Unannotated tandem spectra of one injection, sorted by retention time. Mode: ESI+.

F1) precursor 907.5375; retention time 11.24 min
211.1456:5 379.8800:5 484.2068:5 495.3190:5 499.3648:4 505.2311:4 515.2486:6 519.2220:6 539.2114:4 551.2158:5 555.2003:5 583.2112:6 584.3206:5 606.2743:8 609.2579:4 619.3098:5 626.2650:5 633.2300:13 641.5249:4 680.0710:4 801.6710:4 849.5954:7 887.5714:7 903.5751:9 904.5499:5 905.7202:6 905.7663:4 907.5479:100

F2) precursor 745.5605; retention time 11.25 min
232.9001:5 318.1931:4 347.0194:5 347.1739:4 349.1939:4 351.2094:4 361.2709:7 391.1681:4 409.1740:9 411.3624:4 415.2961:5 461.3239:5 467.3625:4 521.3131:19 522.3099:4 560.3782:4 589.5079:4 619.2167:4 619.5012:5 633.4321:37 634.4354:22 635.4417:5 703.3426:4 706.5508:5 729.8408:7 742.5372:6 743.5480:8 745.5582:100

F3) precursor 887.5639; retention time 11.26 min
101.0734:6 189.1646:8 216.9288:5 266.9876:5 357.1133:5 364.1483:5 445.3051:5 533.2507:6 533.3555:9 547.3144:6 575.2661:13 576.2753:9 593.2830:9 594.3448:6 610.2502:5 619.3957:7 631.4717:7 717.5826:5 749.6074:7 819.6199:7 825.5383:7 825.9454:6 826.5459:9 827.5411:6 885.5562:100 885.7267:10 885.9073:7 887.5645:88

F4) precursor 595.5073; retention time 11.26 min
217.0026:4 281.0959:4 317.0201:8 317.1396:7 317.2050:100 318.2076:19 319.2035:7 319.6664:4 441.0732:5 506.9299:5 511.1520:3 514.9573:5 520.2485:4 528.9862:4 554.4264:4 593.4349:3 595.5130:17

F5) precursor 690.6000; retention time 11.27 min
158.9630:3 164.9314:6 177.8904:4 228.8995:4 259.1412:6 281.1269:4 289.1633:3 292.1653:3 356.9827:5 411.3562:3 411.9366:3 431.2405:3 451.2240:3 556.9588:5 560.2764:4 620.4643:4 643.4320:3 683.6766:3 684.3563:2 687.4038:2 687.5623:3 690.5954:100

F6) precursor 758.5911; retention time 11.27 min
191.1129:3 279.2345:3 302.2225:3 351.2189:4 351.2576:4 365.1309:3 575.4346:6 690.5253:3 690.5973:100 691.6123:24 692.6060:11 692.6541:3 693.6165:3 694.5542:4 695.0016:3 712.5801:4 717.5784:3 756.5881:5 756.6283:4

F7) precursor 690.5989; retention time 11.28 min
151.9056:4 229.1259:4 309.0552:3 323.2502:3 352.2869:3 359.1446:3 369.3174:2 380.9174:3 383.0424:2 412.3669:3 447.3777:4 447.9568:4 546.9363:2 607.9711:2 619.5313:3 621.5203:3 625.5405:2 634.6747:2 647.3548:3 673.5862:3 675.0034:2 686.5032:3 688.5479:3 690.6061:100

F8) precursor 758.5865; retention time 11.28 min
201.0520:3 218.0775:3 299.1213:4 299.1917:4 307.1852:4 328.2089:3 350.2592:3 360.2368:3 415.3104:6 439.2262:4 461.3061:4 489.3047:3 501.2789:4 502.2947:4 576.4329:5 589.4471:3 690.5931:100 691.6012:32 692.5239:3 692.5938:13 693.5798:3 701.5414:6 712.5777:5 714.5798:5 755.5809:5 756.5259:4 756.5739:4 756.9921:6

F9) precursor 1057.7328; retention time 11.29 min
95.0802:1 107.0740:1 133.0963:1 147.1071:1 159.1057:1 162.9975:2 216.9042:1 259.2054:1 336.2210:2 460.3446:1 464.2559:2 521.2847:2 521.3271:1 551.3226:1 615.4238:2 629.5281:2 684.2930:1 779.4078:1 779.4960:10 780.4915:5 781.4699:1 781.5117:2 925.5508:3 944.1561:1 1038.7003:1 1054.7340:1 1055.7955:1 1057.7358:100

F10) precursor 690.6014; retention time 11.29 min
165.0879:3 199.1252:3 227.2029:1 232.9793:2 291.1442:3 300.2612:2 302.0858:3 327.2182:1 333.2109:2 352.2452:3 353.3156:2 387.0380:2 393.1210:3 437.3621:2 489.0114:2 528.3549:2 548.5237:1 602.5052:2 619.5658:2 634.3512:3 636.1456:2 645.4161:2 672.5786:3 678.9928:2 687.5750:1 690.5992:100

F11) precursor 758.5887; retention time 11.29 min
158.0210:5 207.1233:4 279.1950:4 346.1618:4 361.2880:5 365.2782:3 429.1745:5 455.2219:3 575.4412:6 587.4448:4 589.4601:4 591.5049:7 619.4448:3 672.5958:5 688.5616:3 689.5587:5 690.6039:100 691.4211:4 691.4711:4 691.6070:35 692.6106:28 693.5988:5 712.5887:4 716.5865:3 717.3609:3 755.5684:7 756.4777:7 756.6165:5

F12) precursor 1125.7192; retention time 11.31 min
147.8673:11 226.9671:12 239.0250:15 241.0343:9 255.2303:9 306.8927:13 328.1134:10 386.9916:9 433.9951:11 478.1982:9 537.1442:12 555.0402:15 565.3944:11 595.5063:15 638.2817:14 648.2475:9 736.5528:11 784.5656:9 862.9424:10 876.5077:10 886.4929:11 925.5580:14 959.5786:10 1044.9994:9 1057.7449:100 1058.7330:88 1059.7322:46 1060.7417:15

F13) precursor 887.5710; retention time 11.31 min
147.1119:7 154.9858:7 190.8789:9 222.9823:7 234.1773:8 287.0639:8 303.1111:7 345.3035:7 368.9780:7 418.2927:8 423.3677:7 475.3012:11 515.2332:7 515.3594:7 575.2999:13 577.2714:7 591.4844:7 593.2665:13 593.4427:8 594.2930:8 690.5950:10 751.5986:8 826.5204:8 884.6869:7 885.4524:8 885.5404:51 885.6382:12 887.5603:100

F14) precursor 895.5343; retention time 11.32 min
147.0838:6 158.9603:4 171.1139:4 190.9010:5 236.9965:4 253.8826:4 352.2734:5 541.0815:5 541.2234:100 542.2310:37 542.2826:6 543.2314:11 554.3824:3 574.2499:3 585.2031:3 599.4612:3 616.2424:4 617.2504:31 618.2424:11 631.4977:3 690.5994:4 690.6329:4 691.6102:4 725.8156:4 757.6231:4 768.5378:4 813.4529:4 892.6141:7

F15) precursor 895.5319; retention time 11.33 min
541.2209:100 542.2254:30 543.2285:5 572.2371:4 585.2079:5 616.2271:7 617.2370:20 618.2382:9 619.2413:3 690.5984:3 893.6886:4 895.5339:20

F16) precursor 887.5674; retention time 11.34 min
161.0549:11 190.0456:9 203.0626:17 232.0191:9 275.2378:11 379.9231:11 439.2304:9 459.2016:10 466.3667:9 472.9885:10 591.2437:11 592.2677:14 593.2834:11 594.3052:10 608.4319:9 614.5042:17 649.0679:9 666.6313:9 753.6293:10 782.6132:9 809.0309:11 821.6575:10 824.5998:13 827.5412:20 885.4843:10 885.5612:27 885.6763:9 887.5654:100

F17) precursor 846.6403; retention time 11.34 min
119.0737:5 145.0983:9 158.9593:14 175.1486:6 226.9460:8 258.0174:6 283.1330:13 481.1239:7 521.3013:6 521.3383:6 592.5029:7 603.4348:5 604.3792:7 604.4437:5 604.4997:8 615.5219:6 634.2137:6 654.4715:8 685.3040:5 709.6122:6 718.5894:6 734.5046:12 842.6372:6 844.0611:5 844.5450:5 844.6279:11 844.6924:5 846.6449:100

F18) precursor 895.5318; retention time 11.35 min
226.9526:4 229.1460:3 284.0004:3 541.2222:100 542.1708:6 542.2299:29 542.5588:4 543.2365:11 544.2153:3 573.2382:5 574.2452:4 616.2271:4 617.2395:41 618.2408:17 623.2391:4 690.5966:4 760.5836:3 867.3609:3 893.6158:4 895.5389:28

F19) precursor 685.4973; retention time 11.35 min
109.0976:10 231.1325:5 270.1797:4 271.9113:6 288.0019:6 313.2749:5 318.2312:7 338.2320:6 339.3029:9 362.2699:12 428.1565:7 447.9996:5 498.4063:4 547.4735:4 562.2408:5 613.5441:7 617.5128:100 618.5041:37 619.5121:13 621.4758:4 682.2715:4 682.5593:5 683.5469:4 685.4927:5

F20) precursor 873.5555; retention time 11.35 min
173.0296:17 175.0287:12 208.9986:15 211.0209:12 219.1046:15 254.9979:16 268.1016:14 278.9263:13 368.2055:24 445.3046:15 481.3517:17 522.2488:16 535.2375:54 536.2473:34 537.2439:13 593.1821:12 593.4153:19 594.2421:39 595.2495:95 596.1740:12 596.2540:39 601.5101:12 610.4700:16 672.5060:15 805.6240:12 830.6185:12 871.6650:16 873.5461:100

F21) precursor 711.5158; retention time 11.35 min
111.1093:6 232.9975:5 277.2261:4 280.2681:12 305.2451:9 339.2788:6 383.0092:5 439.3663:6 446.2318:7 447.2596:4 483.0799:6 491.4623:7 493.4389:6 575.4119:5 579.0078:7 613.6737:4 643.5234:100 644.5220:23 644.5557:18 645.5239:12 645.5688:5 667.4722:5 680.5826:7 690.9664:4 708.5604:7 708.6317:6 709.4315:7 709.5681:12

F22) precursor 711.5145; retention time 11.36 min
157.1095:4 160.0858:5 171.0373:4 174.0156:4 175.0255:3 217.1891:4 295.2278:4 326.2545:5 331.1909:3 339.2953:8 360.3247:5 361.2654:4 374.3060:4 420.2095:3 480.2949:4 509.0017:3 573.4591:5 607.3801:4 643.5245:100 643.5948:4 644.5320:34 645.5361:11 646.5432:4 667.0602:3 709.4631:4

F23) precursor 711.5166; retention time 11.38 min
109.1202:5 153.0525:4 243.2417:3 262.2521:5 282.1681:5 295.2219:4 304.2555:4 337.2837:6 339.2903:11 350.2186:4 363.2640:4 414.2844:4 445.8637:4 463.2381:3 495.2583:3 575.4992:5 582.9767:3 593.4742:3 612.9691:5 643.4024:4 643.5358:100 644.5352:52 645.5436:9 646.5388:5 678.4207:3 709.2056:4 709.3685:5 709.5728:5

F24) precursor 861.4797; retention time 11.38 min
174.0145:12 174.0778:10 205.1275:12 206.1320:11 215.0662:10 226.9543:12 243.0646:11 315.0422:9 337.1474:15 415.1456:9 494.3265:9 545.3081:9 576.9338:12 605.2427:32 620.5173:10 657.4875:8 759.5620:11 793.6279:17 800.6281:9 800.6604:9 819.4044:14 854.0207:14 858.6921:17 859.1077:9 859.5613:8 859.6141:15 859.6827:9 861.4764:100

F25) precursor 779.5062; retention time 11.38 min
156.9872:12 158.9655:31 164.9341:18 179.1512:16 185.0696:11 191.1830:11 217.1935:12 222.8708:17 239.2373:12 241.2008:19 246.0621:18 340.3195:15 347.2358:12 537.3344:12 576.4938:11 622.0449:14 629.4858:13 643.5347:100 644.5328:58 644.6697:14 645.5313:12 715.5869:14 724.6237:12 735.0823:16 745.7618:11 763.6532:12 776.5689:15 777.6712:18

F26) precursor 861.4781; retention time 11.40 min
111.1226:10 123.0821:13 129.9906:7 195.0712:8 197.9791:8 243.9414:9 265.2563:10 269.1743:8 293.2843:8 300.0987:8 330.9669:9 410.3281:8 465.9243:8 476.0240:7 479.2885:8 505.3481:7 605.2584:11 617.4658:7 643.5397:8 663.5046:7 692.5930:8 693.5068:10 745.4124:8 794.6271:8 857.6098:9 858.6843:9 859.6433:10 861.4791:100

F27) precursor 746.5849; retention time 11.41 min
129.9904:6 163.1573:5 166.9281:6 175.9553:5 348.1920:7 348.2545:5 372.2759:5 435.1336:4 436.3704:5 545.3467:4 619.4604:10 677.6106:4 678.5972:100 679.6119:51 680.5901:7 680.6218:6 700.5847:8 701.6196:5 703.5345:5 718.4042:4 743.5291:11 743.5779:5 743.6152:6 744.1418:12 744.4978:12 744.5992:11 744.7950:5 744.8531:7

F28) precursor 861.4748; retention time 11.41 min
162.0622:61 226.9524:62 271.1653:58 272.0291:65 325.2591:48 334.2630:55 382.2869:74 398.3509:51 442.1957:70 478.2952:55 517.4092:69 523.2590:54 533.4042:50 537.3603:61 579.4291:80 581.2443:70 582.3442:55 605.2280:100 678.6078:74 723.6138:55 791.5709:55 792.6259:50 795.6340:58 798.6445:68 837.5642:70 859.5779:79 859.6258:89 859.9473:52

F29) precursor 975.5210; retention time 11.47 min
553.2150:100 554.2296:38 555.2120:5 575.1933:28 576.2074:5 577.2136:4 592.2078:3 597.1953:8 598.1924:7 619.1786:7 620.1994:5 628.2184:13 629.2307:68 630.2359:23 631.2430:8 633.2010:6 903.6844:3 903.7323:6 907.5336:53 908.5173:22 909.5189:14 909.5634:9 910.5427:6 927.6128:3 929.5233:13 930.5107:8 931.5071:4 972.6966:4

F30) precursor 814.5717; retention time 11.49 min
121.0945:9 177.0965:9 180.1429:10 205.1376:7 213.1360:8 255.0512:8 263.1310:7 367.2876:6 431.2875:7 443.3120:6 677.5094:6 677.5697:6 678.5319:6 678.5953:100 678.7424:5 679.5975:38 680.4763:5 680.6015:21 686.4948:6 746.5801:7 749.5591:7 749.6495:9 750.5946:6 750.6305:7 755.4786:7 772.5879:8 783.6032:6 811.7169:7

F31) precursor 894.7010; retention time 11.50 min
217.0664:5 218.1585:5 219.0850:5 226.9582:7 334.2047:6 337.1250:5 341.2391:6 369.0031:5 466.2887:5 467.2252:7 467.2742:10 468.3070:7 523.3605:5 528.3889:5 541.2181:7 542.2201:6 562.9625:5 596.4274:6 617.2460:7 643.5123:5 677.2632:5 678.6585:6 751.2499:7 754.4660:7 775.6228:5 825.6228:5 890.7258:5 894.7009:100

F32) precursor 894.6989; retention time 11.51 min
140.0534:4 162.0198:4 173.1832:5 191.0314:4 221.0883:4 397.3824:4 398.1498:5 467.2315:11 517.1758:5 541.2237:10 542.2216:8 551.2538:4 572.3350:4 581.3144:4 587.5364:4 615.4521:3 617.2234:6 707.6136:4 722.6356:4 758.5408:4 776.5026:4 800.5026:5 866.5943:4 890.5864:4 890.7362:7 891.6909:4 892.6390:4 894.6998:100

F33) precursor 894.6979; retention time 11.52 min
171.1148:9 175.0732:6 299.0762:5 323.1345:5 338.2899:5 339.1594:6 349.2253:7 355.2520:5 360.2897:5 500.3019:8 515.0173:5 528.9724:6 541.2233:10 542.2287:7 587.2145:5 587.5328:7 616.2244:5 617.2275:8 618.2452:5 641.4734:6 649.0511:5 810.9562:5 821.0994:5 827.0164:6 855.0024:5 891.4897:5 892.5780:5 894.7007:100

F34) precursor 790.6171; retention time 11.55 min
420.2687:10 722.6288:100 723.6289:37 724.6432:13

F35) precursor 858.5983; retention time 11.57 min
115.9654:3 117.0281:4 301.0296:3 420.2707:5 421.2899:5 421.3738:4 605.2467:5 722.6278:100 723.6365:51 724.6223:9 725.6513:5

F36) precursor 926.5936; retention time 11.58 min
109.0945:17 158.9665:71 159.0056:12 226.9577:88 251.1331:12 352.2319:18 379.1571:11 420.2758:19 639.4943:12 647.2394:15 647.2873:11 722.6404:100 723.5891:11 723.6396:39 803.5858:76 804.5826:20 859.5021:11 859.6258:11 861.4810:74 861.6589:13 862.4998:16 880.6158:12 883.6589:14 884.6492:11 912.6822:11 923.5278:14 923.6039:17 924.7000:11

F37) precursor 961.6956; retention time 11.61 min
213.9017:9 243.9473:10 294.9330:9 339.1006:9 365.2338:16 420.2791:17 425.2422:9 435.3153:8 471.3460:9 532.3201:8 551.3754:8 600.4036:8 602.1924:13 635.2482:8 680.4988:9 707.5203:8 722.6239:34 723.6417:19 828.6879:9 849.5839:8 868.5227:10 894.7064:35 895.6889:9 895.7380:10 958.5919:9 959.6894:48 960.1544:10 961.7083:100

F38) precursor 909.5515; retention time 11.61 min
210.1461:11 229.9285:13 286.1094:12 315.1611:11 413.3346:13 497.3113:11 525.2162:12 537.2280:48 539.2477:11 553.1566:12 553.2247:64 554.2250:30 555.2297:33 613.2439:15 629.2875:11 630.2458:16 631.2538:19 642.9182:17 667.0192:11 722.6310:21 723.6220:14 732.4951:13 789.9734:12 838.2812:12 905.7527:19 906.6751:17 907.5311:31 909.5498:100

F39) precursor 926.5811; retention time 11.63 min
123.0857:10 158.9643:50 159.9673:10 226.9523:100 227.9579:13 420.2653:18 467.3353:11 573.3083:11 587.2305:10 599.5008:9 602.2488:10 613.2153:10 645.2372:29 647.2520:18 648.2374:9 722.6304:66 723.6444:20 724.6389:11 775.5087:9 843.6161:10 861.4698:42 861.5496:12 862.4526:15 862.5060:12 923.5389:14 923.7000:12 924.6459:11 924.7167:14

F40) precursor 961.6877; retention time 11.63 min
213.1026:18 216.9137:25 225.0081:20 240.9602:16 243.1242:16 261.0358:26 282.9769:17 311.8444:21 314.1858:23 323.1824:21 368.9844:22 451.2339:20 535.3230:25 536.3039:20 595.4720:21 643.4351:17 678.6138:18 704.5540:18 722.6285:100 723.6276:74 724.6367:23 800.5222:24 847.6974:16 853.0443:20 894.6938:28 897.6232:21 917.5065:18 959.6830:20

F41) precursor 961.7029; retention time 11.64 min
244.1330:12 251.0086:14 259.1196:13 294.1106:15 339.1000:24 340.1143:13 357.0248:15 361.2789:13 396.1695:12 422.3401:14 442.3671:13 533.2994:13 624.4120:13 671.2602:14 722.6184:18 723.5845:14 723.6528:15 772.5469:12 780.5151:16 894.6921:30 895.6980:28 957.7192:12 958.6764:15 958.7302:13 959.5629:13 959.6476:13 959.6999:14 961.7054:100

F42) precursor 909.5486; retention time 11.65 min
206.0335:33 209.0269:32 303.0078:26 537.2185:46 537.2641:40 553.2194:98 554.2288:67 554.4839:37 555.1833:30 555.2468:67 556.2422:100 599.2377:58 613.2216:32 631.2399:54 631.4209:26 632.2518:76 632.3764:24 649.4549:27 728.4938:25 775.6420:38 783.5537:26 843.6061:26 848.0280:25 905.6685:25 906.7225:31 907.4918:49 907.5550:31 907.6687:45

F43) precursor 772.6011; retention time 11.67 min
167.0450:11 173.0177:10 221.1035:8 225.0993:9 248.9745:7 328.2328:8 351.2366:9 353.2473:9 353.2789:9 369.0330:7 470.2295:8 471.3799:8 489.3730:10 494.3734:11 568.5009:13 575.5297:9 587.5679:9 638.9926:11 646.6050:7 703.6221:10 704.6216:100 705.3818:7 705.6307:28 705.8137:10 706.6337:17 769.6046:10 770.5585:9 770.6060:16

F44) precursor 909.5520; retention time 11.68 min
214.0068:17 226.9492:23 335.2155:17 389.7821:21 423.2377:19 473.2860:17 537.2182:52 538.2415:18 553.2177:53 554.2205:20 555.2372:75 556.2481:32 557.2195:22 598.2088:16 613.2397:50 614.2471:51 629.4643:22 631.2486:87 631.4698:20 632.2556:34 678.6274:20 691.6176:16 722.6135:30 841.6862:19 907.5312:29 907.6626:23 907.7069:25 909.5390:100

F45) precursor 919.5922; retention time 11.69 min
195.0592:12 207.1054:9 280.2602:9 327.1025:12 369.1577:10 581.2862:20 582.4598:10 609.2121:11 610.2650:9 613.2818:10 614.2424:9 640.2944:26 641.3083:32 642.3007:32 722.6084:12 723.6219:9 739.9709:9 748.5522:11 803.6131:10 853.4368:10 853.7062:10 864.4908:9 901.6781:10 902.8675:12 917.5683:17 917.6733:13 917.7519:11 919.5959:100

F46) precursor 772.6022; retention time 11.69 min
163.1397:9 175.0273:12 191.1331:10 207.0672:12 273.2225:11 287.0855:9 311.2826:14 335.2157:12 351.4364:10 353.2654:8 365.2296:17 375.2227:12 421.3412:12 433.2964:9 553.0021:9 582.2949:10 621.2394:9 645.5923:11 704.6157:100 705.6133:60 706.5173:9 706.6027:39 711.9609:10 726.5780:16 733.5645:10 769.3046:10 769.6002:19 770.6255:22

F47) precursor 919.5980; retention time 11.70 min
146.0747:8 173.0799:7 184.9781:8 190.9798:10 218.0425:8 223.0114:7 547.2466:8 551.2283:9 561.2304:8 569.2458:10 581.2708:32 593.2755:16 637.2587:7 640.2791:30 641.2951:68 642.2869:24 643.2900:7 692.6536:8 722.6376:14 749.6053:9 753.5102:10 844.6518:7 901.6746:8 902.6979:7 915.7332:8 917.6473:12 917.7068:9 919.5966:100

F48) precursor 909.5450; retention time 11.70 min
105.9990:17 158.9605:15 206.1611:14 226.9557:45 252.9798:21 312.0237:21 325.1158:14 340.9716:15 363.1406:18 498.2921:17 537.2342:93 538.2227:50 553.2180:94 554.2181:23 555.2276:66 556.2298:41 599.2371:19 613.2418:62 614.2332:15 615.2505:19 629.2419:56 631.2546:100 632.2520:60 722.6475:18 795.6042:28 907.5475:66 907.7175:15 909.5502:90

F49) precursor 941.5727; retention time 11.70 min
129.9877:8 226.9455:15 256.0324:8 499.3625:10 511.2986:9 512.2943:10 555.2320:14 586.2755:9 587.2672:100 588.2678:47 589.2689:35 590.2829:8 623.4998:9 631.2575:15 632.2604:11 659.2437:20 663.2791:54 666.1341:10 807.5963:14 871.6635:20 872.6409:22 936.6304:13 938.5536:17 938.6459:9 939.5633:18 939.6417:8 939.7532:11 941.5807:45

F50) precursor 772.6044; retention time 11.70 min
105.0690:8 132.1105:11 158.9632:11 195.0939:11 233.8940:7 269.1269:11 378.1911:8 401.2956:7 447.4334:8 466.3298:7 469.2043:7 495.3859:7 513.3633:7 514.3564:6 515.4087:7 541.1107:9 598.4656:6 625.3360:6 697.4495:6 703.5836:10 704.5180:8 704.6136:100 705.6119:33 707.6202:13 726.6064:10 769.6155:25 769.8830:6 770.5932:43

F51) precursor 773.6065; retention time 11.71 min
133.0984:10 173.1162:11 197.0835:15 251.0233:16 262.1503:10 350.2651:11 377.1976:16 389.9656:11 440.2310:12 445.3434:16 471.2960:9 491.3532:10 499.2249:10 580.3145:10 597.5641:12 690.9897:10 703.6268:10 704.6174:100 705.5906:14 705.6345:43 706.5947:10 707.0139:13 707.5775:15 718.9808:11 726.5891:16 729.0728:8 771.6155:11 771.9730:9

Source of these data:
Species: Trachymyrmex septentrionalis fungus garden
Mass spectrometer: maXis
Material: fungus garden
Latitude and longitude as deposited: 39.87 N, 74.52 W
Extract: dichloromethane-methanol 2:1
Method: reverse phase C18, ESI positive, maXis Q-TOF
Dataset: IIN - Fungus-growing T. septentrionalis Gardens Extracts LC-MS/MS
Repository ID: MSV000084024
